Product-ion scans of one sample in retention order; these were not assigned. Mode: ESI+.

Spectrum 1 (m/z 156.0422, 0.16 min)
Weak [≤ 10 %]:
150.9696, 140.0466, 132.9755, 114.9663, 95.0493, 56.9653
Medium [10–30 %]:
132.9584, 130.0631, 90.9478, 74.0968
Strong [30–70 %]:
131.9744, 72.9375
Very strong [> 70 %]:
156.0423, 113.9638

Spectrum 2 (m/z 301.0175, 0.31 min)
Weak [≤ 10 %]:
259.0048, 240.9967, 221.0510, 210.9858, 199.9867, 173.0296, 168.0771, 155.0190, 104.1071, 70.0655
Medium [10–30 %]:
228.9966, 216.9965, 180.9749
Very strong [> 70 %]:
198.9857

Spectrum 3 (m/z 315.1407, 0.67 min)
Weak [≤ 10 %]:
297.1331, 297.0934, 286.1523, 244.2924, 203.0024, 114.0665, 112.0872, 86.0967, 85.0286, 84.0809, 72.0810, 70.0656
Medium [10–30 %]:
123.0440
Very strong [> 70 %]:
315.1429

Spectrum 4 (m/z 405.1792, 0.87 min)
Weak [≤ 10 %]:
401.3949, 359.1768, 343.1380, 323.1538, 295.7544, 274.1295, 263.0818, 181.0508, 143.1065, 72.9500
Medium [10–30 %]:
227.0594
Strong [30–70 %]:
199.0648
Very strong [> 70 %]:
245.0698, 217.0750

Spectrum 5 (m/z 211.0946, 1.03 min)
Weak [≤ 10 %]:
193.9308, 188.9250, 185.0481, 167.0703, 164.1071, 151.0753, 149.0951, 110.0600, 95.0494, 70.0656, 56.9653
Medium [10–30 %]:
205.9279, 192.1024
Very strong [> 70 %]:
211.0947

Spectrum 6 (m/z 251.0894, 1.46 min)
Weak [≤ 10 %]:
167.0706, 123.0811, 109.0651, 107.0494, 60.0565
Very strong [> 70 %]:
251.0891

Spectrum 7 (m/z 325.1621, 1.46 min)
Weak [≤ 10 %]:
273.1373, 266.0398, 112.0874, 93.0769, 93.0711, 87.0445, 71.9043, 70.0654
Very strong [> 70 %]:
325.1631

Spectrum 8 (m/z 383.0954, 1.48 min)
Weak [≤ 10 %]:
183.9829, 91.9256, 56.8991, 56.0556, 50.0581
Medium [10–30 %]:
221.0793
Very strong [> 70 %]:
383.0900

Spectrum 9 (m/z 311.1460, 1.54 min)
Weak [≤ 10 %]:
281.1364, 267.1196, 70.0656
Medium [10–30 %]:
112.0871
Very strong [> 70 %]:
311.1454

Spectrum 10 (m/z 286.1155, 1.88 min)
Weak [≤ 10 %]:
270.0873, 267.1559, 238.0616, 222.0636, 193.0648, 165.0693, 151.0388
Medium [10–30 %]:
286.1133, 254.0893, 226.0949, 221.0605
Strong [30–70 %]:
225.0916, 161.0600
Very strong [> 70 %]:
253.0862

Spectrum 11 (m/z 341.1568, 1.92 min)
Weak [≤ 10 %]:
323.1468, 115.8628, 70.0654
Very strong [> 70 %]:
341.1574

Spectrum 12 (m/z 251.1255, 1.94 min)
Weak [≤ 10 %]:
247.0388, 236.0690, 207.1007, 205.0865, 192.0783, 191.0702, 158.9973, 151.1232, 151.0390, 109.0650, 105.0698, 79.0543, 70.0655
Very strong [> 70 %]:
251.1257

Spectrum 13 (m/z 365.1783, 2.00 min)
Weak [≤ 10 %]:
348.1735, 203.0596, 185.0814, 84.0808, 70.0654
Very strong [> 70 %]:
365.1792, 347.1685

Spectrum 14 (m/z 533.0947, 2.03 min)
Medium [10–30 %]:
401.0551, 341.0323, 311.0214, 295.9944, 277.0012, 257.0117, 230.9962, 186.9694, 158.9741, 153.0551
Strong [30–70 %]:
216.9799, 198.9698
Very strong [> 70 %]:
234.9902, 200.9846

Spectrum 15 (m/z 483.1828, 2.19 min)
Weak [≤ 10 %]:
357.1443, 304.0982, 186.8793, 78.9707, 66.0022
Medium [10–30 %]:
335.0939
Very strong [> 70 %]:
483.1851

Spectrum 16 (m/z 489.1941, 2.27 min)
Weak [≤ 10 %]:
374.8174, 127.0390, 109.8959, 88.1046, 72.0812, 60.0131, 54.0473
Medium [10–30 %]:
86.0969, 70.0655
Very strong [> 70 %]:
489.1940

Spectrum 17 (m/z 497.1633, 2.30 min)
Weak [≤ 10 %]:
369.6658, 341.2656, 315.0858, 213.1773, 89.0090
Medium [10–30 %]:
136.0756, 70.0653
Very strong [> 70 %]:
497.1631

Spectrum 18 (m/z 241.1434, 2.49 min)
Medium [10–30 %]:
205.1219, 145.1011, 135.0808, 127.0756, 111.0806, 109.0647, 99.0805, 85.0650, 71.0495
Strong [30–70 %]:
241.1421, 181.1223, 97.0649
Very strong [> 70 %]:
223.1328, 99.0442

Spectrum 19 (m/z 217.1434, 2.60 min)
Medium [10–30 %]:
171.1173, 81.0700, 69.0702, 69.0338, 67.0545, 57.0340
Strong [30–70 %]:
217.1417, 199.1122, 125.0962, 107.0856, 83.0857, 79.0544, 55.0548
Very strong [> 70 %]:
97.1013

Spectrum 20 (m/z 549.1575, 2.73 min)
Weak [≤ 10 %]:
252.8443, 181.0503, 151.0759, 123.0445, 86.0970, 84.0811, 72.0811, 60.9185
Medium [10–30 %]:
70.0655
Very strong [> 70 %]:
549.1584

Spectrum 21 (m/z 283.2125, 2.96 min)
Medium [10–30 %]:
283.2126
Strong [30–70 %]:
112.0870
Very strong [> 70 %]:
70.0654

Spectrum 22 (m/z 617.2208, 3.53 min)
Weak [≤ 10 %]:
572.2626, 135.0802
Medium [10–30 %]:
181.0499, 133.0859, 131.0853, 107.0492, 95.0853, 95.0492, 93.0698, 83.0493, 81.0340, 79.0545, 70.0653
Very strong [> 70 %]:
617.2202

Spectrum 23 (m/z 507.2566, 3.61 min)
Weak [≤ 10 %]:
489.2560, 447.3490, 351.1819, 252.0915, 123.0802, 110.9333, 107.0855, 95.0852, 95.0492, 93.0702, 76.0469
Medium [10–30 %]:
70.0655
Very strong [> 70 %]:
507.2490

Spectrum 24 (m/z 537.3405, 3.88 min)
Weak [≤ 10 %]:
167.1064, 151.0759, 95.0861, 93.0703, 89.0600, 85.0651, 83.0493, 81.0337, 79.0546, 70.0655, 69.0335, 62.9935, 55.0550
Very strong [> 70 %]:
537.3459

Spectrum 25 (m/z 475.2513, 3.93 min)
Strong [30–70 %]:
154.1226, 123.0436, 109.1009, 97.1010, 95.0493, 89.0599, 69.0340
Very strong [> 70 %]:
133.1010, 125.0961, 107.0853, 99.0444, 95.0855, 83.0857, 70.0656

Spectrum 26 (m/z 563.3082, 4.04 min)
Strong [30–70 %]:
509.3811, 312.3552, 173.1183, 133.1011, 125.0960, 121.1013, 71.0491
Very strong [> 70 %]:
184.0736, 107.0855, 99.0439, 95.0858, 89.0598, 83.0495, 81.0338

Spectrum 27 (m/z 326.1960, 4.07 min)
Medium [10–30 %]:
210.1494, 155.1068, 123.0807, 113.0599, 109.1013, 109.0651, 95.0856, 93.0701, 85.0649, 81.0703
Strong [30–70 %]:
308.1862, 194.1179, 99.0444
Very strong [> 70 %]:
326.1986

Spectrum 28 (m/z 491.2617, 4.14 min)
Weak [≤ 10 %]:
473.2494, 391.2123, 251.1269, 137.0964, 135.0807, 127.0756, 125.0965, 121.0651, 107.0858, 99.0810, 95.0856, 89.0598, 83.0858
Very strong [> 70 %]:
491.2588

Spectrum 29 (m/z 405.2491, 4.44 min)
Strong [30–70 %]:
246.1859, 163.1127, 119.0860, 109.1013, 95.0490
Very strong [> 70 %]:
163.0736, 149.0970, 137.0597, 125.0962, 109.0651, 107.0859, 95.0857, 93.0700, 81.0702

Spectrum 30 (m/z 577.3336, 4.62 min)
Weak [≤ 10 %]:
519.2898, 461.2503, 393.2267, 143.1069, 125.0962, 119.0857, 109.1012, 109.0648, 105.0696, 95.0858, 95.0491, 86.0969, 79.0545
Very strong [> 70 %]:
577.3361

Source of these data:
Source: Homo sapiens
MS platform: Q Exactive
Preparation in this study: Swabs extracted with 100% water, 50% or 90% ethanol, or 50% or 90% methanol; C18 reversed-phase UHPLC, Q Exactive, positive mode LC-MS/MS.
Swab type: S3
Method: C18 RP-UHPLC Q Exactive positive
Extract: 50% ethanol
Material: feces
Study: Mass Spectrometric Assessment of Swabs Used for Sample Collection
